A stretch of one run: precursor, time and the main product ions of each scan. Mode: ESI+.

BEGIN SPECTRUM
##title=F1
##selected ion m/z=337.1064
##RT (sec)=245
m/z (Th)     Intensity
-------------------------
84.082       923
123.939      897
131.049      422
149.062      1108
154.024      1108
157.020      950
158.995      475
160.025      950
166.980      871
180.003      1240
185.012      792
185.120      871
193.035      844
196.916      738
197.043      923
209.015      554
228.132      475
228.971      792
231.155      765
234.869      449
248.206      1214
251.993      554
268.030      422
272.135      950
276.889      475
277.102      976
284.891      738
289.130      317
296.209      580
297.073      1214
309.058      343
315.052      633
320.150      554
322.106      712
333.905      501
337.107      9999
END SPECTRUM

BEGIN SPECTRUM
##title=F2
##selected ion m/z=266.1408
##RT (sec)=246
m/z (Th)     Intensity
-------------------------
84.960       2040
85.947       1171
105.071      2575
107.053      1338
111.117      936
120.066      1672
120.977      1305
125.061      1338
132.016      1538
136.075      1103
147.051      1037
147.082      1472
149.016      1237
150.037      1103
150.054      1171
157.009      1037
163.117      970
167.069      1204
169.087      1103
175.005      1338
177.012      1371
184.928      1003
185.995      1171
189.968      1103
193.001      1070
198.962      1070
205.041      1739
207.104      1672
219.032      1572
219.938      1204
221.129      1972
221.857      1003
222.135      1237
244.048      1472
262.066      1338
266.141      9999
END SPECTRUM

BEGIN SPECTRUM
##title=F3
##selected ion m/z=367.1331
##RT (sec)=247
m/z (Th)     Intensity
-------------------------
76.020       775
108.091      882
150.044      962
161.086      2459
162.025      1604
162.090      1525
163.072      1310
165.080      909
166.130      802
166.943      882
170.053      829
176.106      3073
177.116      1123
190.083      2512
203.035      1016
204.105      3315
205.113      1203
206.118      9999
207.125      1711
211.097      1256
218.054      802
227.110      936
228.042      1337
249.045      882
260.962      802
265.093      1069
275.098      1925
307.108      1042
312.198      962
326.020      1069
334.131      1256
336.083      775
341.081      909
343.031      936
346.210      775
367.135      4731
END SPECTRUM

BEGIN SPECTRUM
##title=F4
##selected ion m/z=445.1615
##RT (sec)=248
m/z (Th)     Intensity
-------------------------
126.059      1328
130.163      1046
154.051      6537
155.052      965
186.102      805
213.164      845
214.093      765
216.149      865
226.062      1147
241.085      4184
246.990      1328
263.077      825
267.067      2856
268.072      945
269.079      5571
280.877      805
291.064      905
314.137      1086
321.073      1509
322.046      785
338.076      1127
341.718      925
342.253      825
365.059      2474
391.261      1187
392.133      825
400.218      805
408.099      945
410.123      9999
411.126      4467
412.131      1106
427.150      4365
428.133      2878
429.151      945
430.156      825
445.161      8129
END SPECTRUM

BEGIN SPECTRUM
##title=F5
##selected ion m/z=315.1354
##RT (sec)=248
m/z (Th)     Intensity
-------------------------
93.074       1550
105.034      1064
105.883      1094
112.077      1064
125.059      1094
131.011      1946
136.078      2492
144.050      1642
146.056      2036
147.123      1550
149.059      1338
150.069      1125
152.070      1125
158.061      1611
160.080      1824
170.080      1854
183.081      1216
191.086      1367
199.093      1216
218.084      1277
222.082      1064
224.025      1216
239.113      1216
241.097      1307
252.063      1307
256.057      1338
261.079      1155
267.177      1185
268.097      1125
273.002      1338
287.921      1246
297.125      2219
298.172      1367
298.853      1125
313.137      1763
315.133      9999
END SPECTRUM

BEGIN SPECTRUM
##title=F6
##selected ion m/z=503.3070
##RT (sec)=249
m/z (Th)     Intensity
-------------------------
89.061       9999
90.065       997
131.074      529
133.087      7792
135.102      488
137.940      397
145.900      397
175.101      752
177.114      4648
178.121      804
210.041      559
211.915      458
221.142      1282
228.013      366
240.041      417
249.089      549
261.088      427
263.952      580
264.973      498
265.165      610
273.082      397
278.788      529
301.988      376
315.186      397
353.149      376
372.246      570
405.488      549
411.035      387
415.250      387
418.336      458
432.912      376
459.286      590
463.180      519
485.286      488
497.081      539
503.303      5341
END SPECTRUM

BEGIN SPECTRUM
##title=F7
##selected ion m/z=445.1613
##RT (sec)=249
m/z (Th)     Intensity
-------------------------
86.061       724
88.037       934
98.059       1460
154.050      3552
165.056      566
168.059      671
194.082      500
215.140      605
236.040      500
241.060      632
242.062      737
251.073      632
253.091      750
267.063      1473
269.079      2644
278.055      526
306.051      658
321.070      842
323.050      868
334.047      908
337.069      1079
338.075      750
345.689      671
345.982      618
349.074      684
365.075      947
382.127      737
392.116      816
394.160      579
410.120      9999
411.130      2553
425.174      671
427.158      2605
428.150      2986
429.167      592
445.166      3750
END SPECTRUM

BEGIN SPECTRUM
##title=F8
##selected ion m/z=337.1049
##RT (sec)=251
m/z (Th)     Intensity
-------------------------
84.962       1955
97.067       929
129.104      1058
134.934      1378
141.070      897
157.071      961
165.010      2115
169.046      1474
180.983      1122
184.941      994
187.073      1153
189.018      1153
198.131      1122
199.131      1058
204.077      897
207.020      1282
207.091      1506
210.972      1058
215.148      865
221.034      1122
232.985      1282
235.938      961
238.013      1378
269.040      1025
277.145      1122
293.060      897
298.988      1122
299.031      961
307.122      1218
313.198      1378
318.100      929
318.144      1058
327.155      1089
335.197      1250
335.229      1025
337.106      9999
END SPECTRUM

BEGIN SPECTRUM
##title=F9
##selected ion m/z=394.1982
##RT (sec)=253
m/z (Th)     Intensity
-------------------------
83.062       2770
85.049       3108
134.999      2702
149.025      2905
153.114      3243
159.094      2905
162.093      5472
165.023      2567
172.033      3581
179.005      3175
180.016      2432
185.090      2230
209.044      2432
223.092      3378
230.072      2230
234.042      2297
242.941      2635
243.129      3175
244.995      3783
249.126      9999
260.878      2297
266.132      2230
272.921      3783
277.120      4932
280.119      2230
281.183      2770
291.942      2230
300.200      2635
312.986      2500
338.061      2230
340.046      3040
346.122      2230
351.109      4391
359.122      3851
374.173      3108
390.888      2230
END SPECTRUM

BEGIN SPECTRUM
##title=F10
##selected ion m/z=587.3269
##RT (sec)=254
m/z (Th)     Intensity
-------------------------
89.061       4072
90.064       1854
99.047       2347
109.027      545
111.044      830
129.056      869
131.069      1323
133.089      4033
144.068      662
151.084      584
155.072      2932
167.006      986
173.079      908
177.109      2956
184.078      635
215.138      545
217.100      1025
219.136      649
238.004      558
239.147      817
257.144      882
261.133      1439
266.921      713
287.149      921
305.157      1037
334.732      739
348.130      610
349.187      1180
393.204      1206
437.250      869
499.277      1180
502.387      701
526.571      571
543.294      856
567.328      597
587.326      9999
END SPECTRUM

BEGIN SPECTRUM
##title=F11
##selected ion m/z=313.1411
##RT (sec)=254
m/z (Th)     Intensity
-------------------------
99.883       682
105.032      474
113.942      599
126.049      738
140.066      641
145.021      919
149.059      1017
159.932      571
166.052      474
182.992      446
189.047      696
191.885      460
199.136      515
205.866      501
219.017      529
219.115      668
224.016      696
227.064      501
239.036      627
245.070      446
251.088      835
251.122      543
258.001      641
258.167      571
260.103      696
261.069      474
271.051      487
277.958      529
295.087      557
295.184      515
296.072      515
296.106      501
298.299      501
305.122      487
311.150      668
313.143      9999
END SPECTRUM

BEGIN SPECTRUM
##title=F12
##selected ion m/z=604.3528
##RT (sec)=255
m/z (Th)     Intensity
-------------------------
87.047       2605
89.059       6908
147.069      2605
155.076      5273
170.058      2605
171.063      2242
198.890      2546
204.026      2242
205.929      2910
211.114      2788
253.040      2424
259.086      2727
295.069      2303
314.032      2363
315.053      2968
351.193      2181
354.903      2849
405.429      2546
406.268      2546
416.982      2181
421.058      2849
442.963      2485
446.094      2485
475.266      2485
481.272      2121
492.171      2242
494.899      3091
503.289      2303
515.050      2303
543.219      2181
551.040      2666
558.521      2121
587.325      9999
588.340      5395
596.814      2666
604.347      9091
END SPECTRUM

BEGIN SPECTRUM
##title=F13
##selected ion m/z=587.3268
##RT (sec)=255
m/z (Th)     Intensity
-------------------------
89.062       3032
104.106      1413
111.044      1054
125.000      848
185.088      823
186.964      823
214.954      1234
236.158      874
265.135      900
283.167      1131
293.830      823
294.017      1157
297.154      874
311.984      976
334.706      823
336.896      848
355.999      1671
358.819      900
367.998      1028
430.887      848
459.080      1028
472.867      823
475.959      1182
491.588      823
502.513      823
515.047      1260
522.096      976
532.169      874
550.167      951
551.112      848
557.132      1028
558.803      848
562.989      1234
569.898      1311
585.289      9999
587.326      5991
END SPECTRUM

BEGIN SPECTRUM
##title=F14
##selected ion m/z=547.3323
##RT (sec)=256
m/z (Th)     Intensity
-------------------------
87.046       516
89.061       9999
90.064       680
95.007       336
131.069      430
131.976      383
133.087      9872
134.094      1203
162.133      320
177.114      3235
178.122      859
180.152      422
199.077      312
221.137      1656
265.163      422
287.097      352
309.200      586
321.927      391
353.221      609
371.238      312
397.249      625
435.740      312
436.741      312
441.253      453
449.892      312
459.250      594
470.271      312
483.053      352
494.267      375
503.309      414
506.126      399
510.243      320
526.503      477
526.999      687
534.530      328
547.328      6015
END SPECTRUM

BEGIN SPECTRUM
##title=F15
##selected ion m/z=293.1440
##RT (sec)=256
m/z (Th)     Intensity
-------------------------
89.064       727
137.136      542
139.006      571
148.086      471
154.963      471
158.997      456
161.067      556
163.029      1027
164.021      613
172.081      471
178.071      685
183.075      428
184.968      670
187.029      613
190.047      485
208.055      471
209.051      428
220.942      456
222.052      685
226.040      770
227.102      428
231.055      485
233.021      514
233.081      913
237.102      414
239.037      699
243.086      571
251.089      842
252.917      542
259.088      428
260.006      842
266.004      956
277.101      571
291.113      471
291.192      414
293.146      9999
END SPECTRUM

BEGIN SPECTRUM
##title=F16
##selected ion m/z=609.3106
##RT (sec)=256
m/z (Th)     Intensity
-------------------------
89.059       931
139.016      1014
188.950      1150
204.087      850
243.000      1069
250.105      1123
253.050      986
260.116      959
267.063      1096
288.145      876
329.292      1014
374.058      931
378.025      1288
379.020      904
384.117      986
387.180      931
402.085      959
405.466      986
407.011      1041
417.879      1014
437.755      986
481.500      986
488.086      876
488.221      931
488.251      1041
497.045      876
499.211      1150
528.512      931
547.336      1041
563.708      1014
570.248      6025
575.222      931
583.668      904
588.258      2795
604.289      1178
609.315      9999
END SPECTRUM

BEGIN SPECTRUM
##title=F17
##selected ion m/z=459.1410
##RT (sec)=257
m/z (Th)     Intensity
-------------------------
132.052      766
136.933      1512
149.015      766
150.928      806
156.081      727
159.081      2220
164.062      786
168.952      727
178.056      806
179.942      766
187.072      2063
203.070      2043
208.928      806
219.065      962
239.072      1532
246.135      864
255.067      884
288.867      1002
304.951      806
305.013      864
313.841      845
322.055      786
338.109      786
355.955      1100
358.018      1080
373.174      766
374.664      864
382.018      962
387.238      825
399.131      746
414.137      806
416.292      766
442.114      9999
443.117      3515
444.135      766
459.137      4282
END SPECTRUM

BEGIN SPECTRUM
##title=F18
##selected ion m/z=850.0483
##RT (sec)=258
m/z (Th)     Intensity
-------------------------
174.126      355
182.112      374
185.953      355
227.924      604
243.940      442
246.923      643
248.918      739
254.968      413
258.960      336
286.892      336
324.119      432
338.139      403
363.224      336
419.095      374
425.160      345
453.889      336
471.950      451
500.169      413
523.948      460
526.239      355
552.226      432
580.011      374
583.990      413
591.327      336
596.418      365
599.165      442
639.937      393
654.344      365
656.976      384
675.974      489
676.010      336
704.356      499
807.999      9999
809.012      2610
810.007      959
819.116      374
END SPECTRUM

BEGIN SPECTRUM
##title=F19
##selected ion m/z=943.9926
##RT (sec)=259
m/z (Th)     Intensity
-------------------------
117.073      2036
184.993      1402
199.108      2398
236.091      1402
287.166      1402
337.129      1357
338.114      1402
339.148      1720
389.752      1946
396.417      1402
475.057      1357
477.872      1991
479.113      1628
487.962      1493
532.680      1765
538.984      1493
556.893      1628
563.113      1493
575.577      1402
577.257      1583
639.755      2262
696.340      1538
706.928      1991
722.986      2986
744.795      1402
794.006      1810
796.900      1810
838.567      1538
872.585      1675
875.415      1720
876.767      1448
887.003      1538
909.127      1402
911.307      1720
922.004      2578
943.997      9999
END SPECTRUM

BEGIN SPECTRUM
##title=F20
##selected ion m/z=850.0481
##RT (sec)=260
m/z (Th)     Intensity
-------------------------
164.958      373
175.987      803
184.089      392
185.022      495
185.949      439
212.916      579
227.926      551
238.959      336
245.938      579
247.939      355
303.070      345
306.042      345
317.160      373
319.936      457
332.960      392
349.970      373
358.917      336
382.774      345
391.148      336
467.561      383
488.188      467
527.256      429
560.921      467
571.648      355
593.026      355
675.970      1111
683.330      345
695.981      448
708.381      336
720.371      383
729.139      373
752.029      364
769.783      336
807.999      9999
809.004      2063
850.043      2737
END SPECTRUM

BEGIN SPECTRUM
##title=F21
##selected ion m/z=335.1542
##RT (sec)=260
m/z (Th)     Intensity
-------------------------
85.100       198
87.044       188
89.060       299
99.047       629
122.062      203
127.040      203
133.087      355
139.053      604
149.059      233
159.064      350
161.063      452
190.044      208
198.078      223
207.058      456
208.100      512
213.016      238
219.994      213
225.027      203
233.073      563
243.050      269
257.051      188
260.105      563
264.038      299
277.101      223
287.010      233
291.126      573
297.086      269
301.125      208
303.135      198
313.137      518
316.127      208
317.118      223
319.090      193
327.167      284
327.672      193
335.155      9999
END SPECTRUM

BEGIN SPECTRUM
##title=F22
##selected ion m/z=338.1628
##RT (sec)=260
m/z (Th)     Intensity
-------------------------
88.042       204
89.059       424
122.065      290
127.036      231
130.048      290
131.079      268
133.086      568
141.081      177
154.943      193
157.972      231
160.043      182
167.072      188
174.087      188
181.014      188
187.025      225
191.026      290
197.046      375
201.070      182
203.980      198
204.063      268
210.019      231
211.028      418
228.153      188
236.033      225
244.872      188
245.166      215
262.123      188
263.113      284
265.004      273
281.105      231
285.102      182
287.186      198
294.009      188
327.054      241
336.154      558
338.164      9999
END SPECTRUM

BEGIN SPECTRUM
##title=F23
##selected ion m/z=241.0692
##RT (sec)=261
m/z (Th)     Intensity
-------------------------
83.083       547
84.016       675
84.961       894
109.103      438
110.973      511
123.123      584
125.058      602
129.060      803
158.987      730
159.070      1113
160.963      383
165.096      767
168.891      803
173.986      566
178.978      547
178.998      529
181.051      5165
182.051      839
183.106      493
187.924      657
191.067      547
197.135      475
198.909      310
199.076      237
241.070      9999
END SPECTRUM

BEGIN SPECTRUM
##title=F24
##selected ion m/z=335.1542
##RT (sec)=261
m/z (Th)     Intensity
-------------------------
103.051      728
130.062      922
133.086      825
141.951      1068
143.880      825
148.004      825
163.072      922
166.098      995
173.090      898
174.071      1044
183.141      947
197.024      947
199.977      1165
212.093      898
214.921      752
230.108      1626
233.069      1820
234.941      971
239.120      1092
247.994      777
251.074      1044
255.054      1019
258.117      1481
260.108      825
264.889      825
272.170      1165
274.140      1044
287.083      898
289.056      752
291.125      801
299.084      825
313.139      825
313.163      850
321.129      801
333.138      801
335.156      9999
END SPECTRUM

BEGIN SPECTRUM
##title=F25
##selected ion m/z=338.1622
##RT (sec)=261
m/z (Th)     Intensity
-------------------------
75.043       475
82.006       676
121.073      622
129.001      804
132.047      933
136.933      658
147.036      878
157.069      493
158.065      896
164.039      933
169.095      622
171.027      804
172.090      622
177.132      640
193.001      951
199.186      823
206.917      878
213.025      731
214.022      695
221.102      585
234.073      695
250.101      439
261.111      713
267.070      548
271.055      475
279.121      676
280.121      567
305.179      530
309.029      530
311.021      603
314.132      493
321.165      585
327.216      933
336.138      493
336.158      768
338.164      9999
END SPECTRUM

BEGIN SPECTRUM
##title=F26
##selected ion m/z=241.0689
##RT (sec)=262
m/z (Th)     Intensity
-------------------------
95.086       1700
101.025      748
103.041      1394
105.041      884
108.960      612
110.082      850
130.968      918
132.982      1531
135.080      1871
143.965      680
157.007      986
159.063      1938
159.972      714
160.069      1020
160.992      816
163.074      1258
166.059      952
168.057      1803
169.936      782
172.055      1496
175.028      748
181.043      1394
197.015      544
216.132      1122
219.092      1190
221.995      952
224.978      1496
225.112      1361
237.028      1055
241.072      9999
END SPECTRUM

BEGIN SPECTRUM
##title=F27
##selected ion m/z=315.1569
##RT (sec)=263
m/z (Th)     Intensity
-------------------------
89.056       513
98.980       413
108.067      446
119.084      446
131.076      379
141.088      368
149.036      402
149.060      1719
161.066      435
163.028      904
174.076      469
175.029      625
177.091      391
177.115      480
179.137      491
183.021      536
192.138      424
204.084      379
208.059      547
209.082      368
217.050      525
218.100      413
219.091      413
221.141      391
233.065      1116
249.117      1060
253.843      558
262.104      502
264.134      424
271.125      1205
275.079      391
277.094      726
277.212      391
292.925      391
293.141      759
315.156      9999
END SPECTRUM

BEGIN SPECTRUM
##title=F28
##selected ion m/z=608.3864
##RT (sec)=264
m/z (Th)     Intensity
-------------------------
89.060       3647
91.005       1529
103.040      2040
133.086      4941
177.112      2274
188.989      1529
191.091      1804
196.970      1451
204.998      1529
206.936      1686
223.093      1568
228.137      1568
235.108      1412
241.052      1412
253.945      1451
264.093      1529
320.073      1686
321.136      2863
321.977      2353
330.972      1412
345.000      1804
367.014      1490
389.948      1686
393.078      1412
407.992      1647
454.195      1529
484.136      2903
484.935      1490
534.218      2510
547.323      1726
554.409      1804
571.199      1490
587.253      2274
591.361      9999
592.350      1608
608.380      9687
END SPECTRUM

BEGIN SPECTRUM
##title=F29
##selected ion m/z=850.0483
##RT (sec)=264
m/z (Th)     Intensity
-------------------------
82.097       523
162.023      475
212.912      718
227.924      596
231.004      644
245.939      572
246.924      572
261.173      499
281.020      475
284.821      511
321.144      462
327.947      669
332.013      669
337.100      681
344.879      620
358.130      487
414.068      547
416.061      499
441.995      523
481.164      487
506.067      462
548.960      462
549.266      657
550.148      475
554.712      499
565.439      462
649.561      475
697.241      523
807.999      9999
808.378      754
809.001      1994
845.753      462
847.305      767
847.452      1277
848.473      791
850.041      2408
END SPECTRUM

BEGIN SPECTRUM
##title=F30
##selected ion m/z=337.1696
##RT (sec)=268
m/z (Th)     Intensity
-------------------------
89.060       615
98.975       200
99.047       205
120.079      334
133.084      280
137.095      216
139.052      399
144.080      270
161.064      464
163.028      253
166.089      539
174.074      232
174.896      210
181.085      318
183.076      448
188.102      264
189.052      216
197.952      280
207.057      318
218.098      205
233.070      291
255.004      221
256.094      205
262.128      642
268.009      259
277.094      464
293.145      550
315.154      297
315.664      259
329.128      280
335.177      227
337.169      9999
END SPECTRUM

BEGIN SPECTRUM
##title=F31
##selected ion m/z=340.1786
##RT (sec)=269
m/z (Th)     Intensity
-------------------------
86.096       285
89.064       364
120.080      261
138.067      300
163.079      427
164.142      285
165.034      316
173.059      261
174.954      348
194.937      269
197.050      443
197.100      292
199.024      324
206.918      387
211.122      300
226.953      245
233.086      316
238.956      324
242.070      245
243.048      364
249.111      308
252.984      427
260.938      300
265.776      285
279.075      253
280.188      285
286.189      292
294.960      324
298.132      253
300.925      371
321.163      387
335.010      261
337.670      300
338.099      285
338.663      427
340.177      9999
END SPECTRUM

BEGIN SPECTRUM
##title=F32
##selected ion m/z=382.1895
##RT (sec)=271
m/z (Th)     Intensity
-------------------------
83.050       160
89.060       893
111.046      88
131.073      80
133.085      490
137.059      80
144.895      92
157.091      82
177.134      104
189.042      164
205.076      84
213.045      98
221.141      106
233.070      172
238.099      92
251.080      90
259.118      121
261.131      178
262.144      82
264.146      84
276.185      98
320.897      117
321.132      129
321.166      86
331.065      82
331.165      123
335.145      88
335.655      82
349.187      154
350.189      127
371.691      86
376.187      141
379.686      316
380.179      533
382.189      9999
END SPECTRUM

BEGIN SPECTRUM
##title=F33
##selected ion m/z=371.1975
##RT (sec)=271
m/z (Th)     Intensity
-------------------------
83.050       1794
87.044       2605
89.061       9999
90.064       931
99.044       2173
111.044      4331
113.060      1120
116.975      648
129.054      1147
130.054      715
133.086      3144
134.092      918
137.059      567
164.074      1350
175.095      661
186.090      1903
195.126      756
199.096      702
208.102      2524
217.103      1863
230.117      2995
240.095      634
243.126      675
252.128      2051
253.131      634
274.136      607
283.185      931
296.130      864
303.143      702
305.036      648
316.680      756
325.147      634
331.173      1390
347.170      1161
348.151      621
349.188      2900
END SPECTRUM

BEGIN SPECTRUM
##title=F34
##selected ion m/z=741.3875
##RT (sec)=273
m/z (Th)     Intensity
-------------------------
89.062       458
208.033      265
221.144      348
263.080      199
267.033      182
321.090      199
328.007      221
336.150      199
379.118      204
401.977      182
424.939      193
426.868      237
465.218      248
475.022      182
495.026      204
505.085      226
507.263      204
510.392      215
529.795      221
529.931      248
536.555      193
556.210      188
570.702      210
576.682      188
577.159      248
589.008      254
601.062      292
605.875      210
620.471      193
622.755      210
651.353      182
679.392      182
732.350      210
737.266      182
737.442      215
741.386      9999
END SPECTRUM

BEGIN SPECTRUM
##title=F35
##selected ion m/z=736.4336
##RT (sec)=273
m/z (Th)     Intensity
-------------------------
89.061       6035
133.088      2405
172.111      1393
175.094      1772
182.998      1477
187.149      1518
196.874      1393
229.078      1603
262.070      1518
286.064      1393
311.012      1477
314.794      1730
359.989      1814
370.019      1434
387.063      1898
393.059      1518
394.072      2025
404.940      1814
451.871      1772
472.017      1603
486.201      1772
501.106      1688
506.197      1603
526.960      1688
536.229      1898
546.184      1477
557.027      1772
616.090      2405
623.016      1518
643.574      1477
647.059      1688
673.706      1772
679.419      2827
719.415      3967
720.406      4345
736.432      9999
END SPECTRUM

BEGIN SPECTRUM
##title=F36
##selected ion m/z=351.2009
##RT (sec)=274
m/z (Th)     Intensity
-------------------------
80.056       1647
89.060       9506
90.063       1130
95.050       1056
102.064      1548
107.069      1105
133.087      9999
134.091      1056
134.106      909
140.056      958
144.076      6757
145.081      884
152.060      909
156.076      909
156.891      1032
166.091      9706
171.110      1204
177.114      6166
188.105      5429
189.105      1204
195.122      1081
210.119      2040
221.143      2113
237.019      1032
263.096      934
272.847      1130
277.846      983
285.120      1376
303.063      1351
306.937      934
312.018      1179
312.094      1105
313.173      983
332.703      1523
349.139      2457
349.183      1204
END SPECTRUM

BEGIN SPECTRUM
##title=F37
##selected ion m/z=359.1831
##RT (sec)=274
m/z (Th)     Intensity
-------------------------
80.055       250
89.063       1071
109.105      236
122.066      630
125.007      256
127.046      283
133.088      1307
144.077      355
145.016      414
152.060      604
160.927      388
166.090      867
168.070      250
177.116      348
188.104      782
189.046      486
189.097      374
210.115      585
231.047      276
232.129      283
240.111      690
245.092      604
255.087      263
281.078      361
288.940      328
296.084      283
307.183      381
315.154      269
316.166      440
323.087      243
327.142      342
337.170      795
338.019      250
351.206      315
357.162      447
359.183      9999
END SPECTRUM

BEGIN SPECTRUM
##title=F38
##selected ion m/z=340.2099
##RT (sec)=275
m/z (Th)     Intensity
-------------------------
80.053       787
89.061       9999
95.087       742
123.084      674
124.083      2673
133.088      4314
145.065      674
147.100      719
155.099      696
156.101      1169
169.014      831
177.113      2180
178.025      742
178.083      787
181.944      989
186.922      787
194.078      742
195.031      742
199.100      831
209.979      719
213.029      719
221.135      1124
227.014      831
237.117      742
239.057      854
240.986      1505
246.001      944
247.081      764
262.112      764
279.077      742
298.138      876
311.060      742
315.168      922
338.106      742
338.672      899
340.212      696
END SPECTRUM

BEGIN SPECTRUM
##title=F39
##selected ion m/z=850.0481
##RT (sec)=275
m/z (Th)     Intensity
-------------------------
169.090      440
185.952      555
205.084      498
205.762      555
228.914      428
245.936      787
248.929      590
252.079      440
254.977      521
282.143      486
289.116      428
359.943      509
365.200      567
446.173      509
446.287      463
462.933      440
483.526      776
498.186      440
517.884      451
523.942      729
546.791      440
606.794      440
620.094      521
628.945      567
651.623      509
653.998      428
675.973      532
695.978      567
698.257      428
710.152      440
720.942      463
765.164      555
808.001      9999
808.997      1655
840.662      463
850.036      1077
END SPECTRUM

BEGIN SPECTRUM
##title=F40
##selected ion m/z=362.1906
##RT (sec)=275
m/z (Th)     Intensity
-------------------------
112.048      1038
131.056      767
131.076      835
137.085      903
156.070      745
169.120      880
175.096      1241
197.093      993
197.832      677
198.022      970
210.133      790
215.074      812
225.047      812
229.000      677
233.153      722
245.089      1783
251.076      857
253.076      812
263.131      677
281.176      1106
281.980      722
285.042      857
288.241      857
297.082      880
297.342      1400
305.127      1061
313.964      857
314.817      767
316.161      1332
317.042      722
317.168      880
328.816      1083
337.213      812
360.173      925
360.676      948
362.188      9999
END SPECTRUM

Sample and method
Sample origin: Mus musculus
Instrument: maXis 4G
Run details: material: portal vein blood plasma; extract: methanol; setting: germ-free; dose: undiluted
Data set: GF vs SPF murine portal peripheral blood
